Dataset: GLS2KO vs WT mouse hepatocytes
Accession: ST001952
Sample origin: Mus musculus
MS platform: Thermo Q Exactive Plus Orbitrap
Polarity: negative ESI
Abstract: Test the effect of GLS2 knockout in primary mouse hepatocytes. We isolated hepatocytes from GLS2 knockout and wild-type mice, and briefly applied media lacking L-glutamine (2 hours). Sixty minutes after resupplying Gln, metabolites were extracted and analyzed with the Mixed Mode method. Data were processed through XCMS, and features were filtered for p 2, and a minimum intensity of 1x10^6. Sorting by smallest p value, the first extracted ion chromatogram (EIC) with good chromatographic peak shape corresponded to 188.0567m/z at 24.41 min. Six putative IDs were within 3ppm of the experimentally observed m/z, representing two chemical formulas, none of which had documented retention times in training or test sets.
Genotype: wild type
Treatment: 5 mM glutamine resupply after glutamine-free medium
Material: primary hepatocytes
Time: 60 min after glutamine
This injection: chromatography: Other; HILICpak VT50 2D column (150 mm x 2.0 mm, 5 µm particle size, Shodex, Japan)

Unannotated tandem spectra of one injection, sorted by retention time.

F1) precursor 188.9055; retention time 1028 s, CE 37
{"moz": [71.2666,126.9048,52.4252,96.3164,77.1893,63.1710,55.1229],
 "y": [100,73,21,19,16,16,16]}

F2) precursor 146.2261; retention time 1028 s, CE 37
{"moz": [102.0561,128.0354],
 "y": [100,36]}

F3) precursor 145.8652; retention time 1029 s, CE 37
{"moz": [102.0561,128.0354],
 "y": [100,40]}

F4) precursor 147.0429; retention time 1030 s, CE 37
{"moz": [103.0594,129.0391,102.0561],
 "y": [100,49,23]}

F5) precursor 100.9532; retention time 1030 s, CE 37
{"moz": [84.9513],
 "y": [100]}

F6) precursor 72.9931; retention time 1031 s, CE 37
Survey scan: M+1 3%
{"moz": [72.9932,71.1277,60.6581],
 "y": [100,78,15]}

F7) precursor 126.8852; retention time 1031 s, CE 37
{"moz": [126.9052,127.0516],
 "y": [100,1]}

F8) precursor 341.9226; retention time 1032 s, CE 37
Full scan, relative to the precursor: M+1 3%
{"moz": [126.9049,73.0803],
 "y": [100,2]}

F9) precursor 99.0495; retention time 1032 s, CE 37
{"moz": [82.9543,99.0471],
 "y": [100,11]}

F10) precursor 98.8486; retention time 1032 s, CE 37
{"moz": [82.9542],
 "y": [100]}

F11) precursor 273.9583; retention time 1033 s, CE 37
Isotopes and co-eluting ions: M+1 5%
{"moz": [110.9932,62.6385,124.0085,238.4785,97.7663,51.3731],
 "y": [100,73,72,72,72,60]}

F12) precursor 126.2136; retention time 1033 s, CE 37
{"moz": [126.2133,72.4027,87.0459,65.1763],
 "y": [100,42,23,19]}

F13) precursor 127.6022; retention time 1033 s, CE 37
{"moz": [82.0298,84.0453,61.0830,122.1207,62.9394,52.9011],
 "y": [100,72,55,52,47,46]}

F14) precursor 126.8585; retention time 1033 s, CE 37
{"moz": [126.9051,127.0486],
 "y": [100,1]}

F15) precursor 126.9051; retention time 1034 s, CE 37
{"moz": [126.9051,71.0805],
 "y": [100,1]}

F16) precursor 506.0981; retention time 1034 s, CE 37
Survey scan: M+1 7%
{"moz": [359.0460,168.0278,100.0407,205.8666,126.9057,53.9133,109.1007],
 "y": [100,37,7,5,4,4,4]}

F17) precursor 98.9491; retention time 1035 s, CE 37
{"moz": [98.9491,82.9542],
 "y": [100,5]}

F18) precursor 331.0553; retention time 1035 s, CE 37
{"moz": [146.0461,102.0562,128.0354,209.0822],
 "y": [100,28,18,2]}

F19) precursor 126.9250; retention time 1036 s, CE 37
{"moz": [126.9050],
 "y": [100]}

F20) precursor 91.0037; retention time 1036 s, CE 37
{"moz": [85.1567,88.8516,73.8972,86.1268],
 "y": [100,96,88,88]}

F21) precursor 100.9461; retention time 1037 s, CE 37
{"moz": [100.9462,84.9513],
 "y": [100,5]}

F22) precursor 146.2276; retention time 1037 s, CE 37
{"moz": [102.0561,128.0354],
 "y": [100,41]}

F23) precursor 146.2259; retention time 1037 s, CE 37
{"moz": [102.0561,128.0355],
 "y": [100,41]}

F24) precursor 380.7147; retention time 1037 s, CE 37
{"moz": [126.9052,380.7150],
 "y": [100,12]}

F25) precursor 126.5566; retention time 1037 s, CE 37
{"moz": [126.9052,127.0513],
 "y": [100,1]}

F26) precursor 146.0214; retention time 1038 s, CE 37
{"moz": [102.0561,128.0355],
 "y": [100,44]}

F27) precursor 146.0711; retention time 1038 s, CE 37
{"moz": [102.0559,128.0352],
 "y": [100,38]}

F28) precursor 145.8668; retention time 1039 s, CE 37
{"moz": [102.0560,128.0353],
 "y": [100,43]}

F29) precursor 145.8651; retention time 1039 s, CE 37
{"moz": [102.0561,128.0354],
 "y": [100,40]}

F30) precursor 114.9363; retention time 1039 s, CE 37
{"moz": [114.9363,64.9850],
 "y": [100,4]}

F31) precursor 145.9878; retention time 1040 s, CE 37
{"moz": [102.0561,128.0355],
 "y": [100,37]}

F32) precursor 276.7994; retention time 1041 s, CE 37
{"moz": [126.9052,276.7996,71.1367],
 "y": [100,84,3]}

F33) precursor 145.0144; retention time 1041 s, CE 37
{"moz": [64.8118,73.1268,92.4735,87.3686,66.0204],
 "y": [100,99,92,86,85]}

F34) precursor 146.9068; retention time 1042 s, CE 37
{"moz": [103.0594,129.0390,102.0560],
 "y": [100,49,25]}

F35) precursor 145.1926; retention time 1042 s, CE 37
{"moz": [102.0560,128.0352,113.9525],
 "y": [100,38,3]}

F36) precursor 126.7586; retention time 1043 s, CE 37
{"moz": [126.9051],
 "y": [100]}

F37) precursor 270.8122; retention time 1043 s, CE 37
{"moz": [126.9052],
 "y": [100]}

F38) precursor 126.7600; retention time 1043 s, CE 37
{"moz": [126.9051,127.0489],
 "y": [100,1]}

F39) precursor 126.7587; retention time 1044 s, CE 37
{"moz": [126.9051,127.0479],
 "y": [100,1]}

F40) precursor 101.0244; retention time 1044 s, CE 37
{"moz": [84.9512],
 "y": [100]}

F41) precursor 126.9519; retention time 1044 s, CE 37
{"moz": [126.9052,127.0479],
 "y": [100,1]}

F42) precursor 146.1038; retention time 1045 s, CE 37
{"moz": [102.0561,128.0354],
 "y": [100,46]}

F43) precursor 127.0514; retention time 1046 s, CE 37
{"moz": [126.9050],
 "y": [100]}

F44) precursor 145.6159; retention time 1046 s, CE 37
{"moz": [102.0560,128.0354],
 "y": [100,41]}

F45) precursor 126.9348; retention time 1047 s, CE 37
{"moz": [126.9050,127.0478],
 "y": [100,1]}

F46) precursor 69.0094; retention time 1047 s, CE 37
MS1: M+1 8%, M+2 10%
{"moz": [69.0095,63.2005,59.4196,65.9914],
 "y": [100,17,16,14]}

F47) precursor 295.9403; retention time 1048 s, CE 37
{"moz": [126.9051,146.0461,295.9411],
 "y": [100,6,5]}

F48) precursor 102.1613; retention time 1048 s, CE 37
{"moz": [72.4087,73.0417,61.3823,55.7568,59.2067,67.2214,50.3612],
 "y": [100,63,61,61,61,59,54]}

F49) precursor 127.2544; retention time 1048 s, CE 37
{"moz": [126.9051,127.0513],
 "y": [100,1]}

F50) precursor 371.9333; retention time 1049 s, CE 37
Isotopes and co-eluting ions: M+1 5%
{"moz": [126.9052],
 "y": [100]}

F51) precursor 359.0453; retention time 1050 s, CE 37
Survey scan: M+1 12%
{"moz": [359.0455,168.0279,100.0405,140.0330],
 "y": [100,85,26,3]}

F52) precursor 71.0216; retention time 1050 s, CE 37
{"moz": [64.6331,57.3419,61.6349,58.6547],
 "y": [100,100,93,93]}

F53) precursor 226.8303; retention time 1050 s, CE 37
{"moz": [226.8304,99.9259,146.0461,152.2930,182.7404,96.4465,78.2221,173.3928,109.3260],
 "y": [100,71,6,4,3,3,3,3,3]}

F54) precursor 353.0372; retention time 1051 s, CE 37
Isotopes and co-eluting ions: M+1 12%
{"moz": [146.0460,102.0562,128.0356,90.1204],
 "y": [100,25,18,2]}

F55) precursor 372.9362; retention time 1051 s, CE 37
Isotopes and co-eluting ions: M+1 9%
{"moz": [126.9052],
 "y": [100]}

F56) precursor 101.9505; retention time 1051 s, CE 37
{"moz": [101.9505,73.9658,53.0253],
 "y": [100,77,64]}

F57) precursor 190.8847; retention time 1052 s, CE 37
{"moz": [190.8849,174.8898,111.0089],
 "y": [100,42,3]}

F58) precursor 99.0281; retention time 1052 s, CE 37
{"moz": [82.9542],
 "y": [100]}

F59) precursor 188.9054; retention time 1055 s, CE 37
{"moz": [126.9051,81.0529,71.1174,88.6167,52.8442,64.3729,103.0127],
 "y": [100,87,79,77,74,72,68]}

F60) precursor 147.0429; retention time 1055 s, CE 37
{"moz": [103.0593,129.0389,102.0560],
 "y": [100,48,24]}

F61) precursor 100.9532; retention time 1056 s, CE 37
{"moz": [84.9512],
 "y": [100]}

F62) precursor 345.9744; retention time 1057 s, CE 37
{"moz": [100.9464,72.4177,319.4279,54.8044,50.8299,55.5289,107.0138],
 "y": [100,12,8,7,7,6,6]}

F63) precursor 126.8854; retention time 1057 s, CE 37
{"moz": [126.9051],
 "y": [100]}

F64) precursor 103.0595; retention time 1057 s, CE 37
{"moz": [59.0137,71.1426,103.0596,58.3527,93.8457],
 "y": [100,25,13,6,5]}

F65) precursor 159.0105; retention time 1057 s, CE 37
{"moz": [159.0109,101.0053,146.5070,66.3597,55.7614,152.7888,52.7983],
 "y": [100,61,3,3,3,3,2]}

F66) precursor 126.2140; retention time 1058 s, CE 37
{"moz": [71.5098,126.2119,100.8663,53.8515,55.7134],
 "y": [100,84,21,20,19]}

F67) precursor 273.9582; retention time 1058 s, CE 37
{"moz": [126.9051,195.9915,97.0695,117.8727],
 "y": [100,69,65,65]}

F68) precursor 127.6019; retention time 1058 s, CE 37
{"moz": [118.2240,75.4763,66.7950,111.2352,54.2743],
 "y": [100,94,91,88,79]}

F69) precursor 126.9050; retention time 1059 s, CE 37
{"moz": [126.9051,127.0491],
 "y": [100,1]}

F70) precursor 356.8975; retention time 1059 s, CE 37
{"moz": [126.9051,58.8701,243.8069,171.1919,97.1709],
 "y": [100,2,2,2,2]}

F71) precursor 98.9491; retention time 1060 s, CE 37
{"moz": [98.9491,82.9542],
 "y": [100,4]}

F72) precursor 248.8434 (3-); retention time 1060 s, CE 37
{"moz": [98.9490,248.8433,126.9049,168.0280],
 "y": [100,19,9,2]}

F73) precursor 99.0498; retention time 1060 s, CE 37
{"moz": [82.9542,99.0477],
 "y": [100,12]}

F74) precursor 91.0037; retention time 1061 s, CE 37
{"moz": [72.4155,87.8157,82.7754,89.0026,59.8492,62.6726,51.5131,50.6440],
 "y": [100,66,66,62,61,59,58,57]}
